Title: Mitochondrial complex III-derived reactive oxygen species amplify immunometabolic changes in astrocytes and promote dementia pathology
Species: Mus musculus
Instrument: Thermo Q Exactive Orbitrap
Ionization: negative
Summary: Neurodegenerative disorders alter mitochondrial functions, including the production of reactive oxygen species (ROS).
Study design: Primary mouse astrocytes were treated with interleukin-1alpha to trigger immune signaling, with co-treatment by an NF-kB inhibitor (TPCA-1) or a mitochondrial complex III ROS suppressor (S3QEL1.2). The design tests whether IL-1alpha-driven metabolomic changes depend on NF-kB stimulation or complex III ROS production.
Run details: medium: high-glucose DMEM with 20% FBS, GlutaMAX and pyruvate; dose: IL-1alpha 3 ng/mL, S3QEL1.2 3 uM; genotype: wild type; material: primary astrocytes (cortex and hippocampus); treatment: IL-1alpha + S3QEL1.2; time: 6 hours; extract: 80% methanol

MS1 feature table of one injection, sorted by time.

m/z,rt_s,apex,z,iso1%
261.038,400,3.2e4,-,-
410.080,400,2.9e4,-,-
145.025,400,2.9e4,-,-
192.066,400,2.4e4,-,-
388.086,401,3.3e5,1,26
186.041,401,9.6e4,-,-
224.027,401,5.8e4,-,-
282.039,401,5.6e4,-,-
575.146,401,5.3e4,1,42
260.059,401,4.2e4,-,-
446.044,401,3.2e4,-,-
449.096,401,2.9e4,-,-
486.063,401,2.5e4,-,-
249.049,402,2.8e5,1,10
351.132,402,1.9e5,1,19
204.064,402,1.9e5,-,-
222.030,402,1.7e5,-,-
411.141,402,1.5e5,1,36
493.144,402,8.1e4,1,42
107.050,402,7.1e4,-,-
286.067,402,6.0e4,-,-
262.048,402,5.5e4,-,-
231.978,402,5.0e4,-,-
236.971,402,4.3e4,-,-
145.098,402,4.0e4,-,-
173.104,402,3.6e4,-,-
309.057,402,3.5e4,-,-
170.997,402,3.1e4,-,-
391.061,402,3.1e4,-,-
635.155,402,2.6e4,-,-
180.030,402,2.5e4,-,-
352.104,402,2.4e4,-,-
165.069,404,1.4e5,-,-
328.078,404,8.9e4,1,20
433.135,404,2.7e4,-,-
657.150,404,2.6e4,-,-
164.066,405,2.1e5,-,-
470.089,405,1.5e5,1,31
448.095,405,4.7e4,-,-
252.087,405,3.2e4,-,-
222.077,406,6.7e4,-,-
552.092,406,5.7e4,-,-
217.108,406,4.9e4,-,-
141.011,406,3.7e4,-,-
404.060,406,3.2e4,-,-
164.087,406,3.0e4,-,-
267.090,407,7.6e4,-,-
187.061,407,2.7e4,-,-
120.020,407,2.4e4,-,-
181.017,407,2.4e4,-,-
141.012,410,2.9e4,-,-
379.143,410,2.4e4,-,-
130.080,411,1.8e5,-,-
229.020,411,1.6e5,1,12
169.011,411,1.3e5,-,-
317.148,411,7.8e4,-,-
311.023,411,5.6e4,-,-
137.987,412,1.1e5,-,-
377.156,412,3.7e4,-,-
172.830,412,2.7e4,-,-
135.050,412,2.5e4,-,-
130.126,413,9.1e4,-,-
130.078,413,8.3e4,-,-
208.934,413,6.9e4,-,-
110.976,413,4.6e4,-,-
210.931,413,3.1e4,-,-
133.041,413,2.9e4,-,-
168.999,413,2.4e4,-,-
130.048,415,1.3e5,-,-
158.118,415,8.1e4,-,-
344.132,415,4.5e4,-,-
287.054,415,4.2e4,-,-
168.836,415,4.0e4,-,-
214.069,415,3.7e4,-,-
485.183,415,2.6e4,-,-
131.084,416,2.3e5,1,8
160.061,416,1.5e5,-,-
294.093,416,6.8e4,-,-
226.075,416,6.6e4,-,-
170.833,416,5.3e4,-,-
202.108,416,4.7e4,-,-
136.015,416,3.1e4,-,-
132.868,416,2.7e4,-,-
240.085,416,2.6e4,-,-
147.946,416,2.4e4,-,-
96.960,416,2.3e4,-,-
343.172,417,1.2e5,1,26
189.034,417,7.6e4,-,-
228.064,417,5.0e4,-,-
127.999,417,2.8e4,-,-
252.082,417,2.7e4,-,-
415.112,417,2.6e4,-,-
162.056,417,2.4e4,-,-
131.085,418,2.3e5,1,7
283.164,418,1.7e5,1,22
215.065,418,1.5e5,-,-
170.079,418,1.5e5,-,-
355.104,418,7.2e4,-,-
248.054,418,6.4e4,-,-
180.033,418,4.5e4,-,-
425.175,418,4.1e4,-,-
412.060,418,3.2e4,-,-
151.007,418,3.1e4,-,-
567.186,418,2.7e4,-,-
153.067,418,2.5e4,-,-
134.047,419,3.3e5,-,-
274.024,419,6.0e4,-,-
138.987,419,5.8e4,-,-
181.025,419,2.6e4,-,-
507.177,419,2.6e4,-,-
153.994,419,2.6e4,-,-
128.018,419,2.5e4,-,-
416.108,419,2.4e4,-,-
131.093,421,1.2e5,-,-
130.095,421,9.0e4,-,-
142.996,421,3.1e4,-,-
165.076,422,3.2e5,-,-
214.015,422,8.2e4,-,-
356.027,422,3.2e4,-,-
216.990,422,2.7e4,-,-
145.014,422,2.5e4,-,-
156.912,423,1.6e5,-,-
158.910,423,8.4e4,-,-
128.072,423,4.9e4,-,-
142.025,423,3.2e4,-,-
285.089,423,3.0e4,-,-
370.075,423,2.8e4,-,-
130.051,424,1.1e5,-,-
201.053,424,4.9e4,-,-
225.098,424,4.3e4,-,-
133.050,426,1.6e5,-,-
176.093,427,2.4e5,1,8
437.214,427,1.3e5,1,24
207.077,427,4.7e4,-,-
219.101,427,4.2e4,-,-
321.080,427,3.4e4,-,-
173.045,427,2.7e4,-,-
135.050,427,2.4e4,-,-
117.056,428,1.9e5,-,-
322.077,428,1.1e5,-,-
300.093,428,1.1e5,1,20
382.109,428,8.4e4,-,-
316.080,428,5.0e4,-,-
190.051,428,4.3e4,-,-
244.099,428,3.5e4,-,-
464.099,428,3.2e4,-,-
322.088,428,2.7e4,-,-
201.033,428,2.7e4,-,-
300.106,429,3.5e5,1,11
382.096,429,9.0e4,-,-
146.082,429,5.8e4,-,-
276.062,429,5.1e4,-,-
360.115,429,5.0e4,-,-
249.055,429,4.7e4,-,-
303.081,429,4.2e4,-,-
338.062,429,2.5e4,-,-
201.035,431,3.5e4,-,-
168.041,431,2.7e4,-,-
143.021,432,4.5e4,-,-
130.051,433,2.4e5,-,-
349.076,434,4.3e4,-,-
175.061,434,2.9e4,-,-
188.056,434,2.9e4,-,-
180.041,434,2.7e4,-,-
130.126,435,8.0e4,-,-
196.073,437,3.7e5,1,10
283.164,437,1.6e5,1,12
170.079,437,1.0e5,-,-
130.098,437,6.3e4,-,-
165.067,437,3.9e4,-,-
130.074,437,3.6e4,-,-
497.115,437,2.9e4,-,-
214.069,437,2.6e4,-,-
130.071,437,2.5e4,-,-
354.102,438,3.3e5,-,-
414.110,438,9.1e4,-,-
227.092,438,6.6e4,-,-
138.031,438,5.2e4,-,-
294.093,438,5.0e4,-,-
330.057,438,4.0e4,-,-
218.054,438,4.0e4,-,-
131.054,438,3.3e4,-,-
370.076,438,3.1e4,-,-
452.078,438,2.7e4,-,-
200.056,438,2.5e4,-,-
436.105,439,1.4e5,1,31
343.172,439,9.3e4,-,-
130.048,439,8.7e4,-,-
567.186,439,3.8e4,-,-
425.175,439,3.8e4,-,-
201.015,439,3.4e4,-,-
310.055,439,2.7e4,-,-
252.083,439,2.6e4,-,-
188.046,440,2.0e5,-,-
190.043,440,5.6e4,-,-
356.099,440,5.0e4,-,-
120.012,440,3.6e4,-,-
412.060,440,2.9e4,-,-
130.083,442,3.6e5,-,-
518.107,442,7.5e4,1,42
